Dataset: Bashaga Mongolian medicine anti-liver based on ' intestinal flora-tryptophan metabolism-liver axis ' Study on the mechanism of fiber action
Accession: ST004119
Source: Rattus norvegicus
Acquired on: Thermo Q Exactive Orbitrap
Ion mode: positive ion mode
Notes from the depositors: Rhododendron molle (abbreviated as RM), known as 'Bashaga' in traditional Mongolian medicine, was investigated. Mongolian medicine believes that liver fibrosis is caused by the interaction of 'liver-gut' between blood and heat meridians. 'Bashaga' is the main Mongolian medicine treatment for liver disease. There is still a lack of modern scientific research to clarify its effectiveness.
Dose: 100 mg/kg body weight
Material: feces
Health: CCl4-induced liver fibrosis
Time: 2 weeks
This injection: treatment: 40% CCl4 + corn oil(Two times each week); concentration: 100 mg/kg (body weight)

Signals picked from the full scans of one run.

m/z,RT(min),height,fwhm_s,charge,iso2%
414.3067,4.11,1.1e6,17,-,-
451.2144,4.11,4.4e5,17,-,-
419.2617,4.11,4.4e5,9,-,-
405.1902,4.11,4.0e5,21,-,-
431.2792,4.11,3.4e5,13,-,-
261.1848,4.11,3.1e5,30,-,-
343.2631,4.11,3.0e5,17,-,-
130.0652,4.14,1.0e6,9,-,-
637.2746,4.14,1.0e6,9,-,-
351.2316,4.14,8.8e5,22,1,109
271.2055,4.14,7.6e5,11,-,-
253.1949,4.14,6.1e5,19,-,-
459.1621,4.14,5.5e5,9,-,-
514.3194,4.14,5.1e5,9,-,-
412.3055,4.14,4.7e5,11,-,-
375.2529,4.14,3.5e5,64,-,-
281.2261,4.14,3.3e5,28,-,-
178.9907,4.14,2.5e5,91,-,-
414.2303,4.14,2.5e5,13,-,-
369.2422,4.18,1.8e6,24,1,-
365.2322,4.18,1.2e6,11,-,-
298.0736,4.18,1.1e6,9,-,-
349.2007,4.18,1.1e6,15,-,-
341.2473,4.18,1.1e6,19,-,-
285.0756,4.18,9.1e5,9,-,-
339.2528,4.18,8.1e5,43,-,-
139.1117,4.18,7.9e5,11,-,-
375.1802,4.18,7.8e5,13,-,-
449.3262,4.18,7.6e5,47,-,-
285.1848,4.18,7.6e5,9,-,-
404.2521,4.18,7.4e5,28,-,-
371.1487,4.18,6.7e5,9,-,-
301.2160,4.18,6.3e5,78,-,-
587.2369,4.18,6.1e5,6,-,-
315.1224,4.18,5.3e5,11,-,-
409.3094,4.18,5.1e5,17,-,-
391.2479,4.18,3.9e5,22,-,-
213.1636,4.18,3.6e5,48,-,-
425.2508,4.18,3.1e5,9,-,-
319.1903,4.18,2.6e5,24,-,-
351.2529,4.22,2.3e6,17,-,-
359.2579,4.22,1.6e6,13,-,-
373.3052,4.22,1.4e6,13,-,-
447.3103,4.22,1.4e6,54,1,-
331.2266,4.22,1.3e6,13,-,-
617.2481,4.22,1.3e6,9,1,-
385.2371,4.22,1.0e6,45,1,-
190.0500,4.22,9.6e5,9,-,-
609.2298,4.22,9.5e5,11,-,-
181.0859,4.22,8.1e5,41,-,-
477.3207,4.22,8.1e5,30,-,-
321.2421,4.22,8.1e5,49,-,-
331.1901,4.22,7.9e5,32,-,-
235.0963,4.22,6.8e5,32,-,-
538.3586,4.22,6.8e5,6,-,-
423.2889,4.22,6.2e5,22,-,-
401.2321,4.22,5.4e5,30,-,-
491.2997,4.22,5.4e5,34,-,-
303.1953,4.22,5.0e5,36,-,-
477.2827,4.22,4.9e5,30,-,-
343.2265,4.22,4.6e5,52,-,-
257.1897,4.22,4.4e5,22,-,-
171.1168,4.22,4.2e5,66,-,-
223.1328,4.22,4.2e5,13,-,-
415.2471,4.22,3.4e5,17,-,-
281.1378,4.25,1.1e6,9,-,-
351.2164,4.25,9.8e5,54,-,-
201.2307,4.25,9.6e5,9,-,-
425.2894,4.25,6.7e5,11,-,-
293.1856,4.25,6.2e5,26,-,-
128.1430,4.25,5.5e5,13,-,-
263.1641,4.25,5.0e5,45,-,-
393.2257,4.25,4.8e5,56,-,-
442.3160,4.29,2.3e6,9,-,-
305.1855,4.29,2.3e6,13,-,-
427.2665,4.29,1.7e6,11,-,-
613.3587,4.29,1.5e6,15,1,-
408.3943,4.29,1.4e6,11,-,-
447.2723,4.29,9.7e5,11,-,-
132.0809,4.29,9.1e5,9,-,-
384.2377,4.29,7.6e5,19,-,-
461.2887,4.29,6.7e5,52,-,-
335.2364,4.29,6.5e5,11,-,-
385.1279,4.29,5.4e5,9,-,-
212.1278,4.29,5.1e5,11,-,-
317.2473,4.29,5.1e5,19,-,-
435.2735,4.29,4.3e5,32,-,-
181.1053,4.29,3.4e5,22,-,-
269.2108,4.29,3.3e5,11,-,-
413.2684,4.29,3.0e5,32,-,-
336.2384,4.29,2.9e5,45,-,-
369.2250,4.32,2.3e6,11,-,-
455.3151,4.32,2.1e6,37,1,-
403.2477,4.32,1.8e6,37,-,-
275.2004,4.32,1.6e6,22,1,-
445.2947,4.32,1.3e6,60,-,-
427.2839,4.32,1.1e6,69,1,-
299.2367,4.32,9.5e5,26,-,-
287.2004,4.32,9.1e5,32,-,-
347.2423,4.32,8.7e5,9,-,-
401.1606,4.32,8.7e5,15,-,-
498.3244,4.32,3.9e5,17,-,-
381.2262,4.32,3.8e5,26,-,-
484.2438,4.32,3.3e5,11,-,-
395.3271,4.32,3.2e5,9,-,-
269.1899,4.32,3.0e5,71,-,-
341.2109,4.32,2.8e5,30,-,-
265.1433,4.32,2.6e5,15,-,-
229.1586,4.32,2.5e5,24,-,-
179.1431,4.32,2.4e5,13,-,-
417.2631,4.36,1.2e6,28,1,-
401.2683,4.36,9.7e5,19,-,-
246.2426,4.36,8.8e5,11,-,-
414.3212,4.36,7.0e5,11,-,-
399.2525,4.36,6.6e5,13,-,-
433.2946,4.36,4.0e5,21,-,-
122.0966,4.40,1.8e6,15,-,-
333.2059,4.40,1.3e6,43,1,-
457.2557,4.40,6.2e5,9,-,-
416.2459,4.40,5.4e5,11,-,-
383.2575,4.40,3.9e5,41,-,-
139.0753,4.40,1.8e5,61,-,-
472.3483,4.43,2.1e6,11,-,-
421.2580,4.43,1.3e6,11,-,-
463.2140,4.43,1.2e6,9,-,-
214.2529,4.43,1.1e6,9,-,-
245.1534,4.43,1.0e6,13,-,-
429.3683,4.43,9.0e5,9,-,-
361.2370,4.43,7.6e5,22,-,-
130.0652,4.43,7.4e5,9,-,-
149.0961,4.43,6.4e5,13,-,-
563.3549,4.43,6.4e5,58,-,-
338.2556,4.43,6.3e5,9,-,-
301.1620,4.43,5.7e5,9,-,-
539.1909,4.43,5.2e5,13,-,-
561.3396,4.43,3.6e5,19,-,-
359.2692,4.43,3.4e5,13,-,-
401.3046,4.43,3.1e5,15,-,-
501.2834,4.43,3.0e5,26,-,-
428.3242,4.43,3.0e5,34,-,-
278.1960,4.43,2.7e5,85,-,-
435.2362,4.43,2.6e5,28,-,-
259.1691,4.43,2.4e5,30,-,-
421.2732,4.43,2.3e5,26,-,-
246.0582,4.47,1.8e6,7,-,-
423.3254,4.47,1.5e6,11,-,-
333.2632,4.47,1.0e6,9,-,-
547.3600,4.47,9.3e5,48,1,-
347.3056,4.47,8.9e5,11,-,-
315.2527,4.47,8.7e5,9,-,-
433.3314,4.47,7.7e5,28,-,-
384.2589,4.47,7.1e5,9,-,-
457.2948,4.47,6.5e5,80,1,-
549.3760,4.47,6.2e5,67,-,-
359.2213,4.47,6.0e5,17,-,-
503.2988,4.47,4.1e5,69,-,-
417.2254,4.47,4.0e5,41,-,-
307.2262,4.47,2.6e5,30,-,-
273.2210,4.47,2.3e5,43,-,-
471.2739,4.47,2.3e5,35,-,-
489.3203,4.50,1.4e6,32,1,-
150.0914,4.50,1.1e6,9,-,-
475.3052,4.50,7.6e5,73,1,-
611.3431,4.50,6.8e5,9,-,-
439.2842,4.50,4.6e5,60,-,-
371.2432,4.50,4.4e5,11,-,-
379.2471,4.50,3.1e5,35,-,-
199.9878,4.50,2.7e5,76,-,-
143.1067,4.50,2.0e5,54,-,-
425.2893,4.58,6.9e5,9,-,-
385.2733,4.58,5.8e5,11,-,-
323.2215,4.58,3.5e5,48,-,-
424.3055,4.58,2.6e5,11,-,-
278.2193,4.58,2.3e5,24,-,-
123.0806,4.58,2.0e5,15,-,-
249.1847,4.61,2.1e6,11,-,-
437.3020,4.61,1.9e6,11,1,-
337.2521,4.61,1.9e6,11,-,-
243.1015,4.61,1.8e6,9,-,-
331.2264,4.61,1.7e6,11,1,-
471.3102,4.61,1.5e6,24,1,-
415.3206,4.61,1.3e6,30,1,-
926.7178,4.61,1.1e6,6,-,-
267.1953,4.61,1.0e6,11,-,-
313.2159,4.61,8.2e5,22,-,-
293.6503,4.61,8.0e5,9,-,-
349.2371,4.61,7.0e5,13,-,-
491.3358,4.61,6.4e5,24,-,-
519.3315,4.61,5.8e5,26,-,-
464.2174,4.61,4.9e5,11,-,-
123.0442,4.61,4.8e5,17,-,-
395.2410,4.61,4.8e5,65,-,-
419.2786,4.61,3.8e5,61,-,-
147.0440,4.61,3.3e5,9,-,-
296.2299,4.61,3.0e5,15,-,-
305.1745,4.61,2.6e5,26,-,-
165.1274,4.61,2.5e5,41,-,-
285.2210,4.61,2.1e5,35,-,-
422.2897,4.61,2.1e5,9,-,-
454.3025,4.61,2.0e5,22,-,-
441.2620,4.61,1.9e5,41,-,-
244.2268,4.61,1.8e5,15,-,-
413.3042,4.65,2.2e6,60,-,-
359.1486,4.65,1.6e6,9,-,-
351.2526,4.65,1.5e6,9,-,-
443.3158,4.65,1.3e6,43,1,-
299.1274,4.65,1.2e6,11,-,-
285.6640,4.65,1.2e6,9,-,-
425.3046,4.65,9.8e5,56,1,-
484.3630,4.65,8.2e5,13,-,-
289.2158,4.65,8.0e5,13,-,-
277.1432,4.65,7.3e5,15,-,-
242.2476,4.65,5.6e5,11,-,-
445.2562,4.65,5.4e5,47,-,-
257.2261,4.65,5.2e5,11,-,-
412.2358,4.65,5.0e5,13,-,-
307.1904,4.65,4.1e5,37,-,-
294.6505,4.65,4.1e5,9,2,-
407.2938,4.65,3.9e5,41,-,-
329.1379,4.65,3.5e5,9,-,-
267.1589,4.65,3.3e5,9,-,-
427.3550,4.65,3.2e5,24,-,-
446.2578,4.65,2.9e5,28,-,-
399.2893,4.65,2.8e5,61,-,-
462.3296,4.65,2.8e5,61,-,-
410.4103,4.65,2.6e5,9,-,-
133.0649,4.65,2.6e5,15,-,-
207.1016,4.65,2.6e5,11,-,-
297.2213,4.65,2.4e5,17,-,-
665.3345,4.65,2.3e5,11,-,-
546.3474,4.65,1.9e5,17,-,-
334.2948,4.68,2.0e6,9,1,-
429.1176,4.68,1.6e6,9,-,-
486.3281,4.68,1.1e6,13,-,-
365.2319,4.68,8.2e5,11,-,-
329.2108,4.68,4.8e5,22,-,-
469.1098,4.68,3.6e5,9,-,-
485.3258,4.72,1.8e6,13,-,-
503.3362,4.72,1.4e6,15,1,-
403.3526,4.72,1.4e6,9,-,-
467.3152,4.72,1.1e6,17,1,-
496.3091,4.72,5.0e5,13,-,-
427.2667,4.72,3.7e5,13,-,-
491.2821,4.72,2.7e5,19,-,-
177.0546,4.76,1.9e6,9,-,-
250.1119,4.76,1.9e6,9,-,-
362.3261,4.76,1.7e6,11,-,-
411.3256,4.76,8.5e5,17,-,-
458.3343,4.76,6.8e5,22,-,-
505.3149,4.76,6.1e5,24,-,-
403.2839,4.76,5.8e5,28,-,-
356.2953,4.76,5.5e5,9,-,-
374.3050,4.76,4.5e5,9,-,-
442.2801,4.76,4.2e5,17,-,-
460.3502,4.76,4.1e5,24,-,-
124.0394,4.76,2.1e5,63,-,-
179.1430,4.76,1.9e5,24,-,-
298.2738,4.79,1.4e6,9,-,-
114.0916,4.79,1.4e6,78,-,-
411.3576,4.79,1.2e6,9,-,-
280.2633,4.79,1.1e6,9,-,-
253.2160,4.79,9.0e5,9,-,-
461.3258,4.79,8.9e5,78,-,-
461.2994,4.79,8.7e5,9,1,-
151.0753,4.79,5.0e5,19,-,-
247.1329,4.79,2.9e5,9,-,-
118.1229,4.79,2.3e5,63,-,-
412.2693,4.79,2.1e5,19,-,-
167.1430,4.83,2.2e6,6,-,-
423.3253,4.83,1.9e6,15,1,-
185.1536,4.83,1.7e6,6,-,-
149.1325,4.83,1.6e6,11,-,-
227.1640,4.83,1.2e6,9,-,-
421.3073,4.83,9.9e5,15,-,-
355.2949,4.83,9.9e5,9,-,-
326.1046,4.83,9.1e5,6,-,-
373.3055,4.83,8.1e5,9,-,-
428.2544,4.83,7.4e5,9,-,-
272.2581,4.83,7.3e5,13,-,-
333.2633,4.83,6.6e5,13,-,-
505.3523,4.83,5.9e5,11,-,-
377.2316,4.83,5.8e5,15,-,-
405.3149,4.83,4.9e5,13,-,-
347.1849,4.83,3.0e5,26,-,-
387.1825,4.83,3.0e5,15,-,-
261.1848,4.83,2.8e5,35,-,-
383.2942,4.83,2.7e5,17,-,-
482.3467,4.83,2.1e5,15,-,-
203.1795,4.83,1.9e5,24,-,-
107.0860,4.83,1.8e5,11,-,-
470.2750,4.83,1.7e5,15,-,-
255.2105,4.86,2.1e6,9,-,-
673.2889,4.86,1.8e6,9,1,-
311.2365,4.86,1.4e6,9,-,-
193.1223,4.86,9.8e5,11,-,-
358.1678,4.86,9.4e5,9,-,-
303.1701,4.86,8.5e5,9,-,-
161.1325,4.86,8.5e5,13,-,-
315.2528,4.86,8.4e5,13,-,-
464.3199,4.86,8.0e5,9,-,-
530.3893,4.86,7.3e5,13,-,-
244.2634,4.86,5.8e5,11,-,-
136.0216,4.86,3.9e5,13,-,-
261.2211,4.86,3.5e5,13,-,-
325.2735,4.86,3.5e5,13,-,-
383.2766,4.86,3.3e5,9,-,-
419.3153,4.86,2.9e5,15,-,-
213.1483,4.86,2.5e5,9,-,-
455.3516,4.90,2.2e6,13,1,-
437.3412,4.90,1.6e6,11,1,-
459.3468,4.90,1.4e6,24,-,-
361.2845,4.90,1.1e6,11,-,-
119.0858,4.90,7.6e5,11,-,-
425.2736,4.90,6.3e5,11,-,-
447.2563,4.90,5.9e5,11,-,-
446.3102,4.90,5.4e5,9,-,-
491.3729,4.90,4.4e5,13,-,-
419.3306,4.90,3.7e5,9,-,-
200.2296,4.90,3.3e5,41,-,-
307.2630,4.90,3.1e5,33,-,-
401.3374,4.90,2.7e5,9,-,-
237.1847,4.90,2.4e5,13,-,-
125.0963,4.90,2.1e5,44,-,-
473.3623,4.94,1.5e6,11,1,-
480.3144,4.94,1.4e6,11,1,-
343.2630,4.94,7.7e5,13,-,-
254.2477,4.94,4.8e5,11,-,-
258.2426,4.94,3.9e5,13,-,-
363.2162,4.94,3.6e5,20,-,-
197.0810,4.94,3.0e5,11,-,-
337.2221,4.94,2.3e5,9,-,-
483.3101,4.97,6.2e5,11,-,-
285.6642,4.97,4.9e5,9,-,-
271.1150,4.97,3.9e5,11,-,-
428.3249,4.97,3.7e5,9,-,-
502.3230,4.97,3.5e5,46,-,-
465.3308,4.97,3.4e5,15,-,-
630.3320,4.97,2.2e5,17,-,-
357.1698,4.97,2.1e5,11,-,-
371.2185,4.97,1.8e5,17,-,-
191.0703,5.01,2.6e5,13,-,-
357.2423,5.01,2.0e5,18,-,-
113.0348,5.01,1.8e5,46,-,-
426.3212,5.05,6.1e5,9,-,-
429.2614,5.05,5.7e5,13,-,-
383.3266,5.05,5.6e5,13,-,-
111.5222,5.05,4.0e5,91,-,-
460.3272,5.05,3.7e5,13,-,-
367.2993,5.05,3.3e5,9,-,-
424.3054,5.05,2.2e5,9,-,-
463.3418,5.05,1.9e5,11,-,-
339.2526,5.05,1.9e5,13,-,-
363.2527,5.08,1.4e6,13,-,-
288.2895,5.08,1.2e6,17,-,-
385.3421,5.08,8.8e5,9,-,-
544.3687,5.08,6.9e5,13,1,-
163.0389,5.08,6.8e5,9,-,-
389.1955,5.08,6.6e5,9,-,-
269.2109,5.08,6.6e5,9,-,-
251.2004,5.08,6.4e5,11,-,-
333.2421,5.08,6.4e5,11,-,-
433.2948,5.08,2.7e5,24,-,-
413.2685,5.08,2.6e5,24,-,-
718.4205,5.08,2.1e5,13,-,-
549.3228,5.08,1.9e5,11,-,-
331.1901,5.08,1.8e5,9,-,-
378.3112,5.12,1.7e6,9,-,-
293.1857,5.12,9.5e5,11,-,-
456.2801,5.12,9.1e5,15,-,-
345.2422,5.12,6.9e5,11,-,-
339.2315,5.12,5.0e5,7,-,-
123.0405,5.12,3.5e5,203,-,-
427.2454,5.12,3.2e5,13,-,-
461.2351,5.12,2.8e5,11,-,-
235.1328,5.12,2.4e5,13,-,-
422.2435,5.16,9.3e5,9,-,-
480.3529,5.16,7.9e5,13,1,-
256.2633,5.16,7.0e5,11,-,-
444.2254,5.16,6.7e5,9,-,-
304.2844,5.16,5.7e5,11,-,-
165.0910,5.16,5.0e5,13,-,-
439.2541,5.16,3.0e5,13,-,-
184.0029,5.16,2.8e5,74,-,-
130.0653,5.16,2.6e5,13,-,-
316.2844,5.19,9.6e5,13,-,-
354.1908,5.19,3.5e5,11,-,-
359.2579,5.19,2.6e5,20,-,-
410.3262,5.19,2.4e5,13,-,-
381.2251,5.19,1.9e5,11,-,-
482.3297,5.23,1.8e6,11,1,-
480.3143,5.23,1.4e6,11,-,-
501.3203,5.23,1.1e6,13,-,-
455.2767,5.23,9.4e5,39,-,-
457.3662,5.23,9.4e5,11,1,-
505.3523,5.23,5.2e5,11,-,-
445.2557,5.23,5.2e5,11,-,-
382.3312,5.23,4.3e5,9,-,-
475.3780,5.23,3.2e5,15,-,-
477.3576,5.23,2.8e5,35,-,-
500.3221,5.23,2.6e5,22,-,-
